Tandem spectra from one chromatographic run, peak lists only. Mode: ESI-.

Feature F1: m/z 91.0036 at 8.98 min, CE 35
[51.6286, 907]
[54.8337, 965]
[54.8882, 864]
[66.7023, 890]
[67.5841, 999]
[72.8871, 903]
[76.4809, 926]
[80.4881, 948]

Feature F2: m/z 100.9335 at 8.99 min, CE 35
[51.3977, 999]
[52.4294, 877]
[69.5950, 962]
[76.8556, 861]
[82.1358, 942]
[95.1460, 848]

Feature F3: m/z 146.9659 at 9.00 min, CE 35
[61.9878, 999]
[89.0238, 109]
[99.0972, 47]
[100.9325, 79]
[102.9312, 246]
[102.9480, 199]

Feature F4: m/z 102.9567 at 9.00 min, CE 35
[52.9373, 983]
[53.0730, 938]
[58.2283, 833]
[62.7981, 999]
[63.8212, 986]
[64.4659, 983]
[93.3363, 854]

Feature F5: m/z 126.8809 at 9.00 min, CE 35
[53.4918, 394]
[61.3044, 384]
[69.4116, 330]
[76.3794, 397]
[108.3118, 442]
[111.5957, 383]
[115.2462, 375]
[116.1622, 373]
[118.5078, 443]
[126.8802, 999]

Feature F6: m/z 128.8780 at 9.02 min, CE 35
[62.9976, 43]
[81.9358, 56]
[97.9306, 84]
[98.9385, 999]
[113.9253, 68]
[128.8771, 126]

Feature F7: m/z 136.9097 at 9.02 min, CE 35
[51.0731, 20]
[55.9872, 20]
[76.9175, 22]
[79.9668, 18]
[90.9036, 47]
[92.9193, 85]
[93.0339, 999]
[99.9250, 40]

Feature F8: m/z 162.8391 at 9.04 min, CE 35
[57.0570, 8]
[62.9763, 8]
[91.0546, 9]
[94.9245, 11]
[118.0289, 20]
[118.9918, 17]
[162.8382, 999]

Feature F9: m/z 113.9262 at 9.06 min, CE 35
[53.8805, 166]
[55.1041, 167]
[55.4239, 169]
[61.4115, 161]
[68.5171, 191]
[84.2224, 194]
[97.9308, 943]
[102.6162, 165]
[113.9253, 999]

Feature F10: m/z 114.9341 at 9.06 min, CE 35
[71.0132, 106]
[72.0518, 91]
[75.9064, 105]
[86.0635, 90]
[97.9307, 999]
[114.9333, 940]

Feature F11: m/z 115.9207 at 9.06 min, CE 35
[83.9301, 14]
[99.9251, 999]
[115.9200, 979]

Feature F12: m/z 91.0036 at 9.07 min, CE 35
[65.0298, 949]
[78.9681, 999]

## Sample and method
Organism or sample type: Homo sapiens
Acquired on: Thermo Fusion Tribrid Orbitrap
Clinical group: ulcerative colitis
Treatment: before FMT-AID
Material: colon biopsy
Sample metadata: chromatography: Reversed phase; ACQUITY UPLC CSH C18 (100 x 1 mm, 1.7 um); sample source: Biopsy
Dataset: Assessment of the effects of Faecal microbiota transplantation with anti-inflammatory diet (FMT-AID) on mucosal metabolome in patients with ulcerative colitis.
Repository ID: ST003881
